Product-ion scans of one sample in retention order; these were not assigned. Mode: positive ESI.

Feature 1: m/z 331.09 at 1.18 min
85.0288:30 177.0181:28 178.0215:36 181.0495:63 182.0528:100 191.0335:33 192.0372:49 194.0529:33 196.0318:40 198.0476:42 206.0526:60 210.0479:31 220.0684:57 222.0477:57 234.0475:76 246.0478:33 248.0634:49 264.0580:43

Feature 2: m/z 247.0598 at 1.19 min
131.0490:23 159.0438:97 160.0469:6 176.0465:18 177.0542:9 179.0338:8 187.0387:100 188.0422:8 191.0700:23 204.0415:41 205.0490:19 215.0336:68 216.0379:6 219.0648:86 220.0686:7 229.0490:13 232.0363:33 247.0598:60

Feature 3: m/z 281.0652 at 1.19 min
97.0287:9 147.0437:20 153.0544:14 175.0388:58 179.0337:25 179.0700:15 193.0494:32 195.0287:14 197.0443:100 205.0492:10 207.0651:42 217.0493:17 219.0650:11 221.0442:12 227.0335:11 235.0597:48 245.0442:37 263.0547:33

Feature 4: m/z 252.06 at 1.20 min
119.0492:8 145.0283:6 147.0439:14 149.0596:7 162.0308:6 173.0232:8 175.0388:22 177.0544:37 178.0577:8 190.0259:8 191.0336:28 192.0381:8 205.0493:100 206.0528:26 219.0285:36 220.0319:9 233.0442:63 234.0475:19

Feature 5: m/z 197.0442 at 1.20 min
123.0436:3 151.0388:51 179.0337:100 180.0369:6 182.0209:12 197.0443:77

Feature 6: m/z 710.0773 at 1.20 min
221.0443:20 266.9588:12 279.9662:11 280.9723:8 281.9816:19 287.9713:11 303.9669:13 306.9544:8 307.9607:13 315.9656:15 321.9767:99 322.9843:100 333.9764:42 334.9843:50 339.9877:10 363.9865:9 400.0084:16 418.0187:55

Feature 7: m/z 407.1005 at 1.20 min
79.0217:100 181.0488:10 209.0453:7 231.9247:6 263.0558:6

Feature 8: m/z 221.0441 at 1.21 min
133.0283:6 147.0439:3 150.0309:5 160.0471:2 161.0231:12 161.0597:2 165.0544:12 178.0259:17 193.0494:85 194.0529:5 206.0208:43 207.0247:2 221.0442:100

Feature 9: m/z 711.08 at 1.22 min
209.0442:7 221.0441:11 264.9787:7 266.9586:8 280.9731:7 281.9815:8 282.9888:9 307.9605:10 319.9606:7 321.9764:39 322.9839:100 323.9875:9 333.9767:13 334.9839:54 352.9942:7 401.0157:7 418.0193:20 419.0220:7

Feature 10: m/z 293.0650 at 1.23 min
85.0288:38 159.0439:84 187.0389:75 191.0335:27 193.0494:49 195.0288:28 204.0414:21 205.0494:34 215.0337:65 219.0651:100 221.0443:78 229.0494:21 232.0364:22 233.0441:27 247.0600:87 263.0547:47 275.0546:38 293.0654:29

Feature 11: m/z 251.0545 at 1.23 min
119.0493:5 145.0281:6 147.0440:12 149.0598:4 162.0311:5 163.0388:3 173.0234:7 175.0389:18 177.0545:35 190.0260:8 191.0338:24 192.0406:3 205.0495:100 206.0530:7 218.0213:3 219.0287:33 233.0443:65 234.0481:4

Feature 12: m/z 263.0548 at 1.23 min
147.0440:21 161.0595:8 175.0388:35 180.0054:9 189.0546:16 192.0417:8 193.0495:8 195.0287:100 202.0256:10 203.0333:7 207.0651:15 217.0493:27 220.0364:10 227.0337:13 230.0207:17 235.0599:17 245.0442:42 263.0547:10

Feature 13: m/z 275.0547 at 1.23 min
131.0491:21 159.0439:100 176.0468:15 179.0337:19 187.0388:98 191.0700:24 204.0415:27 205.0493:49 215.0336:43 216.0415:25 219.0650:88 229.0494:20 232.0363:26 233.0442:52 247.0597:48 257.0440:20 260.0311:27 275.0547:51

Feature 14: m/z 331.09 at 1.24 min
85.0289:37 177.0180:32 178.0215:40 181.0495:74 182.0528:100 192.0372:56 194.0533:33 196.0322:51 198.0480:48 205.0493:31 206.0530:67 210.0478:37 220.0684:58 222.0475:61 234.0477:80 246.0479:39 248.0634:54 264.0579:46

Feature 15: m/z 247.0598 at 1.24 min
131.0491:24 159.0439:100 176.0465:22 177.0544:12 179.0336:7 186.9276:6 187.0388:99 188.0428:8 191.0700:23 201.0536:7 204.0415:43 205.0490:20 215.0336:71 219.0649:95 220.0682:7 229.0494:12 232.0363:36 247.0598:65

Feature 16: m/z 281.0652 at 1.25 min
97.0288:9 147.0441:21 153.0546:15 175.0389:59 179.0340:28 179.0702:12 193.0495:34 195.0287:15 197.0444:100 205.0492:12 207.0652:47 217.0496:15 219.0651:9 221.0444:13 227.0339:11 235.0599:48 245.0443:38 263.0550:34

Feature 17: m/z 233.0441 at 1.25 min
145.0284:5 149.0597:3 159.0440:2 162.0309:12 173.0234:9 176.0465:3 177.0546:27 178.0578:2 190.0260:24 201.0184:2 205.0494:100 206.0525:7 218.0208:12 233.0444:57

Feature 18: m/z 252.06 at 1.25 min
119.0493:7 145.0283:5 147.0440:14 149.0597:6 162.0310:5 173.0232:9 175.0389:20 177.0546:36 178.0577:8 190.0259:8 191.0337:26 192.0381:8 205.0494:100 206.0529:27 219.0286:35 220.0320:9 233.0443:62 234.0476:19

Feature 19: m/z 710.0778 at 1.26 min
63.9849:11 208.0363:7 221.0441:17 266.9593:9 279.9669:8 281.9820:17 287.9706:10 303.9674:9 307.9623:13 315.9662:10 321.9771:90 322.9848:100 333.9770:44 334.9845:50 339.9888:11 400.0097:14 401.0179:9 418.0197:51

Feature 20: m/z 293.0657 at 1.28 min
85.0290:43 159.0440:92 187.0389:78 191.0342:27 193.0496:46 195.0290:36 204.0417:23 205.0493:37 215.0338:76 216.0412:26 217.0499:24 219.0649:100 221.0445:91 233.0443:27 247.0603:87 263.0547:47 275.0546:44 293.0658:32

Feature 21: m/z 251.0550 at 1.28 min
119.0493:7 145.0284:5 147.0440:14 149.0595:4 162.0308:4 163.0389:3 173.0233:7 175.0388:19 177.0546:33 190.0260:7 191.0338:25 192.0400:3 205.0495:100 206.0536:7 218.0209:4 219.0287:34 233.0444:68 234.0474:4

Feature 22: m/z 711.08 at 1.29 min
209.0442:10 221.0447:10 264.9786:7 266.9579:7 280.9743:6 281.9814:7 282.9888:9 307.9606:13 319.9617:7 321.9768:39 322.9845:100 323.9875:11 333.9770:16 334.9845:55 352.9946:7 400.0080:6 401.0163:7 418.0190:23

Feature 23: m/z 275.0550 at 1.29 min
131.0492:21 159.0439:100 176.0466:18 179.0337:22 187.0389:89 191.0702:26 204.0417:34 205.0494:52 215.0338:48 216.0416:24 219.0651:85 229.0496:22 232.0366:30 233.0442:51 247.0601:44 257.0441:20 260.0313:59 275.0547:67

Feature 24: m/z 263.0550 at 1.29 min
147.0440:21 153.0543:8 161.0596:9 175.0388:36 179.0704:8 189.0545:14 192.0414:7 193.0495:11 195.0287:100 202.0260:11 207.0648:15 217.0493:26 220.0363:10 227.0336:13 230.0208:18 235.0598:17 245.0441:45 263.0548:12

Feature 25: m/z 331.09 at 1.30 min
178.0214:43 181.0497:63 182.0530:100 192.0372:59 194.0531:35 195.0289:32 196.0323:37 198.0479:44 205.0493:32 206.0528:66 210.0478:37 220.0682:53 222.0478:62 233.0437:30 234.0477:67 246.0480:37 248.0634:48 264.0582:40

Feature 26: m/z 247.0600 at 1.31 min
131.0491:23 159.0440:100 168.9170:15 176.0469:18 177.0546:12 179.0342:7 185.9646:9 186.9276:26 187.0389:98 191.0701:25 204.0417:39 205.0495:17 215.0338:77 219.0651:96 220.0685:7 229.0491:11 232.0362:30 247.0600:60

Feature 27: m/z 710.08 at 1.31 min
209.0443:10 221.0443:15 266.9584:10 279.9654:10 281.9813:18 287.9719:13 303.9669:8 307.9611:15 315.9647:8 321.9769:94 322.9846:100 333.9772:37 334.9846:52 339.9885:10 363.9877:8 400.0087:15 401.0162:11 418.0196:50

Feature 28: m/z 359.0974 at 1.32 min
64.0707:20 133.0286:12 177.0180:31 181.0494:67 191.0340:37 193.0500:20 195.0287:21 197.0444:30 205.0496:31 209.0445:100 219.0652:24 221.0443:36 233.0443:43 235.0592:16 247.0602:28 251.0547:20 263.0553:22 275.0551:14

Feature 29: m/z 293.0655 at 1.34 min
85.0288:35 159.0439:82 187.0387:78 191.0338:24 193.0495:37 195.0288:33 204.0414:23 205.0493:36 215.0339:67 216.0414:23 219.0651:100 221.0443:85 232.0364:23 233.0439:26 247.0599:86 263.0548:43 275.0546:37 293.0657:25

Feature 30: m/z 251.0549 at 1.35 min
119.0493:5 145.0283:5 147.0440:13 149.0596:4 162.0307:4 163.0387:3 173.0234:7 175.0390:19 177.0546:33 190.0261:6 191.0338:26 192.0405:4 205.0495:100 206.0531:7 218.0209:4 219.0288:32 233.0444:68 234.0477:5

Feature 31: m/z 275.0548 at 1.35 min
131.0491:20 159.0440:100 176.0469:18 179.0336:17 187.0389:81 191.0702:24 204.0419:29 205.0494:47 215.0337:42 216.0415:22 219.0652:81 229.0496:23 232.0364:28 233.0443:51 247.0601:48 257.0443:15 260.0314:80 275.0548:70

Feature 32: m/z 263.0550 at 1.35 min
79.0217:8 147.0439:23 153.0547:8 175.0389:38 180.0051:9 189.0547:15 192.0418:8 193.0497:10 195.0287:100 202.0258:12 207.0650:16 217.0494:28 220.0365:11 227.0334:12 230.0208:18 235.0599:16 245.0443:41 263.0547:12

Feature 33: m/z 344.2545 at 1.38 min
89.0601:6 96.0810:6 114.0915:100 115.0755:2 115.0949:2 131.1179:19 214.1435:3 226.1913:2 227.1751:36 228.1591:12 244.2020:13 326.2436:17 327.2264:11

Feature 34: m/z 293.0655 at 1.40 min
85.0289:45 159.0440:74 187.0388:78 191.0339:23 191.0698:24 193.0498:51 195.0289:32 204.0418:25 205.0493:39 215.0338:65 216.0411:22 219.0649:100 221.0442:80 233.0445:22 247.0599:90 263.0546:49 275.0546:41 293.0658:23

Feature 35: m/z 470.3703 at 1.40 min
96.0811:21 113.1075:9 114.0915:100 131.1178:20 209.1646:43 226.1909:20 227.1752:84 228.1593:13 228.1793:6 244.2016:47 322.2485:37 339.2753:15 340.2587:40 357.2857:50 358.2886:6 452.3589:19 453.3435:25 470.3699:52

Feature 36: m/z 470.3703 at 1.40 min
96.0811:23 114.0915:100 131.1178:20 209.1647:41 226.1909:17 227.1750:74 228.1589:10 228.1788:16 244.2018:38 322.2488:25 323.2527:12 340.2577:28 341.2631:12 357.2859:35 358.2889:17 452.3590:14 453.3459:19 470.3699:27

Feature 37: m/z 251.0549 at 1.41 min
119.0493:6 145.0284:4 147.0439:14 149.0598:5 162.0311:3 163.0390:3 173.0235:8 175.0390:19 177.0545:34 190.0262:6 191.0338:26 192.0411:4 205.0494:100 206.0541:5 218.0215:3 219.0288:34 233.0444:73 234.0482:4

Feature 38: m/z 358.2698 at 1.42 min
96.0810:11 113.1075:3 114.0914:100 115.0756:3 131.1176:5 132.1016:13 209.1647:9 226.1911:2 227.1751:38 228.1591:61 229.1629:3 245.1857:30 322.2490:4 340.2595:13 341.2421:16 358.2695:20

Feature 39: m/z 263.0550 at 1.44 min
79.0216:11 147.0440:17 175.0389:33 179.0699:8 180.0049:9 189.0547:14 192.0415:10 193.0494:8 195.0287:100 202.0252:11 207.0653:13 217.0494:26 220.0368:12 227.0336:10 230.0208:17 235.0597:15 245.0444:44 263.0545:8

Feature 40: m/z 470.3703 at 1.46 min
96.0811:23 113.1073:5 114.0915:100 131.1174:19 209.1648:49 226.1918:11 227.1749:83 228.1595:17 244.2018:44 322.2484:32 339.2749:14 340.2588:44 357.2860:45 435.3348:4 442.0696:3 452.3588:17 453.3417:27 470.3690:43

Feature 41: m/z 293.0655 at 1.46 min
85.0287:45 159.0439:85 187.0388:67 191.0346:31 191.0700:29 193.0493:49 195.0286:36 205.0496:39 215.0335:83 216.0410:26 219.0651:100 221.0444:84 233.0438:29 243.0288:25 247.0595:91 263.0544:54 275.0544:53 293.0661:24

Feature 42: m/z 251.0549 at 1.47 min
119.0494:7 145.0283:5 147.0439:14 149.0597:6 162.0308:3 173.0228:8 175.0388:20 177.0544:35 190.0264:3 191.0335:28 205.0492:100 206.0530:6 218.0207:4 219.0286:33 233.0441:75 234.0481:5

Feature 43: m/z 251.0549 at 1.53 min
64.9074:13 119.0494:8 145.0280:3 147.0440:13 163.0386:3 173.0229:9 175.0394:21 177.0544:36 190.0261:9 191.0336:27 205.0494:100 206.0529:4 219.0286:31 233.0443:69 234.0478:2 251.0534:2

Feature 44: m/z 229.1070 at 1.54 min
61.0113:6 81.0703:10 95.0493:3 95.0861:13 105.0701:100 107.0857:5 109.0652:11 121.0643:4 123.0804:6 133.0647:50 139.0758:4 144.9476:4 150.9512:5 151.0752:71 165.0908:35 169.0860:29 179.0700:20 211.0988:3

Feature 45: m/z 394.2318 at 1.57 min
266.1833:28 377.2049:1 394.2312:100

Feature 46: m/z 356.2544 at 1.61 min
69.0703:2 85.0652:10 96.0811:8 113.0597:9 113.1074:2 114.0914:100 131.1178:11 190.1224:5 207.1491:3 208.1329:19 226.1918:2 227.1750:14 244.2006:6

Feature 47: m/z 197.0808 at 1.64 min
61.0113:7 72.9376:5 81.0704:7 90.9481:11 95.0495:11 95.0858:8 105.0701:7 109.0650:7 111.0806:26 118.9250:11 123.0804:6 127.0390:100 136.9355:6 151.0389:7 151.0751:9 179.0702:11 179.1064:9 197.0809:7

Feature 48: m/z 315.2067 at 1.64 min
156.1383:43 160.0756:100 161.0791:5 168.1380:18 174.0915:10 286.1805:6 298.1801:11 315.2066:84

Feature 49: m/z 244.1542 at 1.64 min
85.0652:79 113.0599:47 114.0915:100 115.0947:3 132.1019:18 185.0055:2

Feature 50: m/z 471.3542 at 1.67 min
96.0811:23 113.1076:8 114.0914:100 132.1020:10 209.1648:42 226.1916:6 227.1750:52 228.1590:79 229.1621:6 245.1855:49 322.2482:30 340.2585:25 341.2421:42 358.2696:58 359.2726:7 453.3427:36 454.3305:14 471.3535:56

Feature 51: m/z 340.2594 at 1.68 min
69.0703:13 96.0810:81 97.0652:3 113.1075:29 114.0914:86 115.0752:3 209.1646:100 210.1678:4 226.1904:11 226.8922:2 227.1747:44 227.1951:3 228.1595:12 228.1787:2 322.2485:31 340.2589:64

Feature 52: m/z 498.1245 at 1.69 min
153.0181:100 154.0221:5 175.0388:6 191.0339:16 193.0495:6 195.0286:17 197.0444:14 205.0495:10 219.0656:10 221.0446:7 223.0599:14 233.0442:36 235.0596:7 245.0442:12 247.0593:10 251.0550:13 263.0547:37 275.0534:6

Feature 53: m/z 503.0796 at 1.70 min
63.9017:30 63.9054:41 112.9829:4 171.8238:5 176.9831:4 181.7910:4 308.8271:4 411.4234:4 503.0789:100

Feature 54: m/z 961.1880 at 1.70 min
153.0181:100 175.0389:4 191.0338:11 195.0287:11 197.0444:11 205.0496:6 207.0650:5 209.0446:5 219.0650:8 221.0444:6 223.0599:11 233.0443:30 235.0600:8 245.0441:9 247.0600:9 251.0548:18 263.0548:37 275.0550:6

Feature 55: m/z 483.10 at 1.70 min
153.0182:100 154.0215:49 155.0227:12 191.0338:16 192.0373:11 195.0289:13 196.0321:10 197.0454:9 198.0480:7 205.0493:9 206.0529:8 219.0656:6 220.0685:7 233.0444:18 234.0478:19 246.0476:8 263.0549:9 264.0583:13

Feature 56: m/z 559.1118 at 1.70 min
79.0218:49 153.0181:100 191.0334:13 193.0499:4 195.0286:14 197.0448:13 205.0497:9 207.0651:4 219.0651:4 221.0442:5 223.0235:4 223.0599:11 233.0447:23 235.0595:5 245.0451:9 247.0608:9 251.0551:15 263.0543:29

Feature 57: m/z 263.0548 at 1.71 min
147.0440:31 153.0543:10 161.0593:10 175.0389:47 179.0702:11 189.0547:15 192.0419:12 193.0496:16 195.0287:100 202.0262:15 207.0651:24 217.0496:34 220.0365:13 227.0338:14 230.0209:23 235.0599:27 245.0443:48 263.0549:13

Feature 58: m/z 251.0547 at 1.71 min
119.0494:5 147.0440:5 153.0546:5 162.0311:4 163.0385:9 175.0387:4 177.0544:16 190.0253:7 191.0337:100 192.0375:5 195.0650:3 205.0493:57 208.0365:5 218.0211:4 219.0287:15 223.0602:9 233.0443:48 251.0543:5

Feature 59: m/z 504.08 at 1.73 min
138.9556:15 153.0175:17 354.0635:17 375.0294:28 394.3513:20 504.0819:100

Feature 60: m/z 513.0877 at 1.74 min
51.0033:5 64.9568:16 64.9602:12 175.0392:6 179.0343:9 191.0340:33 195.0288:23 197.0443:29 205.0493:28 219.0655:9 223.0599:22 233.0442:100 247.0600:9 263.0539:11

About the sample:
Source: Euphorbiaceae
Acquired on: Q-Exactive Plus
Preparation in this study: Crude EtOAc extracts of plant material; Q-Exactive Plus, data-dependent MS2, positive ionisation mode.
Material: plant crude extract
Setting: New Caledonia
Extract: ethyl acetate
Method: Q-Exactive Plus, ddMS2, positive mode
Dataset: New Caledonian Euphorbiaceae part1
Accession: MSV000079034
